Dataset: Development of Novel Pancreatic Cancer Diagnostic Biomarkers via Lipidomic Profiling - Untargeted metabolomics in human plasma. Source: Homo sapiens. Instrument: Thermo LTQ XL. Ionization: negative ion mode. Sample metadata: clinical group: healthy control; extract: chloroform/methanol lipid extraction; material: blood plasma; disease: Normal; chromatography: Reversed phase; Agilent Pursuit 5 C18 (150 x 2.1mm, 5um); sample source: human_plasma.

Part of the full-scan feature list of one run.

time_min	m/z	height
2.13	257.8	3.7e5
2.13	255.8	3.4e5
2.13	213.0	2.9e5
2.13	164.9	2.4e5
2.13	219.8	1.7e5
2.13	221.8	1.2e5
2.16	89.0	1.0e5
2.25	97.0	8.6e4
2.34	166.9	6.1e4
2.35	228.9	5.8e4
2.36	105.0	1.9e5
2.39	91.0	1.2e6
2.39	141.0	8.5e4
2.39	232.9	8.3e4
2.39	159.0	7.1e4
2.41	169.0	1.0e5
2.47	448.3	2.3e5
2.52	453.3	1.4e5
2.53	443.3	9.3e4
2.53	407.3	6.7e4
2.56	481.3	6.0e4
2.61	265.1	1.4e5
2.61	141.0	7.4e4
2.68	233.2	2.8e5
2.73	119.9	5.7e4
2.80	91.0	9.1e5
2.80	175.0	2.9e5
2.80	242.9	1.3e5
2.80	238.9	1.1e5
2.80	215.2	8.7e4
2.80	141.0	8.0e4
2.80	159.0	7.7e4
2.80	228.9	6.2e4
2.81	239.2	7.0e4
2.83	187.1	4.8e4
2.90	249.0	1.5e5
2.92	311.2	1.7e5
2.92	250.1	6.0e4
3.10	391.3	8.0e6
3.10	427.3	2.2e6
3.10	429.3	6.7e5
3.10	459.3	4.4e5
3.10	449.3	3.3e5
3.10	454.3	2.5e5
3.11	91.0	8.0e5
3.15	437.3	7.2e5
3.19	241.2	9.4e4
3.20	325.2	2.3e5
3.21	293.2	1.3e5
3.22	250.1	5.3e5
3.33	323.2	5.7e5
3.33	313.1	3.2e5
3.33	277.2	1.6e5
3.33	315.1	1.2e5
3.33	229.2	7.1e4
3.38	113.0	1.5e6
3.38	181.0	2.8e5
3.38	249.0	1.9e5
3.38	105.0	1.3e5
3.38	238.9	1.3e5
3.38	297.2	1.1e5
3.38	242.9	9.9e4
3.38	170.9	9.5e4
3.39	339.2	3.1e5
3.39	159.0	6.4e4
3.40	164.9	5.2e4
3.48	243.2	1.3e5
3.48	257.2	1.1e5
3.54	512.3	3.3e5
3.54	586.3	2.3e5
3.54	145.1	5.3e4
3.55	498.3	1.3e5
3.57	562.3	1.3e5
3.59	474.3	7.3e4
3.66	473.3	8.3e5
3.66	538.3	4.6e5
3.66	378.2	1.4e5
3.66	317.2	8.8e4
3.66	243.2	6.6e4
3.66	269.2	5.5e4
3.69	450.3	7.0e4
3.75	249.1	1.9e5
3.75	173.1	1.5e5
3.77	271.2	1.3e5
3.78	612.3	2.4e5
3.78	285.2	1.4e5
3.79	524.3	4.0e5
3.79	588.3	2.6e5
3.79	145.1	6.3e4
3.83	500.3	1.8e5
3.84	295.2	8.7e4
3.85	564.3	1.7e6
3.85	554.3	1.1e5
3.85	476.3	6.9e5
3.89	145.1	5.7e4
3.93	379.2	3.2e5
3.95	369.2	7.2e4
3.95	608.3	7.0e4
3.95	229.2	5.1e4
3.95	159.1	5.0e4
